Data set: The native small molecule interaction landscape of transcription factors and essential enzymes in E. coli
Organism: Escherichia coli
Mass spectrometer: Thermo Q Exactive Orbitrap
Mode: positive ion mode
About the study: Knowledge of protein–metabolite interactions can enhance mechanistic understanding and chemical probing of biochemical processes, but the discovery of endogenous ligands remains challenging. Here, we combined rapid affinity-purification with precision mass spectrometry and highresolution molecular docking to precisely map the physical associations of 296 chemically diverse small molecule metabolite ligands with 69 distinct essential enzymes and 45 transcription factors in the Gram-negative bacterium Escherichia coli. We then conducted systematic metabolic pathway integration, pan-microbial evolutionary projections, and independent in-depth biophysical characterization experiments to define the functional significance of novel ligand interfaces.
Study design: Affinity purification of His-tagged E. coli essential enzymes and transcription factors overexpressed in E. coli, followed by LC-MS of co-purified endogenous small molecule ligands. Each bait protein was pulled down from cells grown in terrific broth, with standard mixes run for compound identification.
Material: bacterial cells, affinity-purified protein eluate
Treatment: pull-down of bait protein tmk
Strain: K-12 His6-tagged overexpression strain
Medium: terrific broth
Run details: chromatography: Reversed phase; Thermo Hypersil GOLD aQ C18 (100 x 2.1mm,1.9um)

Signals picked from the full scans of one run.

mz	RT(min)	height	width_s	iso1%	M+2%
416.850	1.00	3.2e5	5	-	-
215.088	1.00	3.2e5	8	-	-
341.117	1.00	3.1e5	6	-	-
329.096	1.00	2.9e5	7	-	-
335.166	1.00	2.6e5	7	-	-
291.902	1.00	2.6e5	5	-	-
289.125	1.00	2.5e5	7	-	-
254.898	1.00	2.4e5	5	-	-
310.886	1.00	2.3e5	7	-	-
225.070	1.00	2.2e5	5	-	-
493.167	1.00	2.0e5	8	-	-
323.107	1.00	1.9e5	5	-	-
269.096	1.00	1.9e5	6	-	-
129.052	1.00	1.8e5	11	-	-
1391.286	1.00	1.7e5	14	-	-
328.156	1.00	1.7e5	9	-	-
286.060	1.02	5.4e6	31	10	-
436.014	1.02	2.0e6	20	12	-
541.978	1.02	1.1e6	19	13	-
414.032	1.02	7.8e5	23	-	-
544.822	1.02	6.9e5	6	-	-
438.832	1.02	6.8e5	6	-	-
519.996	1.02	6.6e5	20	-	-
650.785	1.02	6.2e5	6	-	-
504.803	1.02	6.2e5	6	-	-
690.803	1.02	5.6e5	6	-	-
171.062	1.02	5.4e5	9	-	-
581.996	1.02	5.3e5	20	-	-
259.114	1.02	5.0e5	7	-	-
588.785	1.02	4.9e5	7	-	-
445.872	1.02	4.9e5	11	-	-
687.960	1.02	4.8e5	19	-	-
375.161	1.02	4.7e5	8	-	-
625.960	1.02	4.4e5	20	-	-
610.767	1.02	4.3e5	8	-	-
628.804	1.02	4.3e5	8	-	-
606.822	1.02	4.0e5	6	-	-
672.768	1.02	3.9e5	8	-	-
603.978	1.02	3.7e5	21	-	-
668.821	1.02	3.3e5	6	-	-
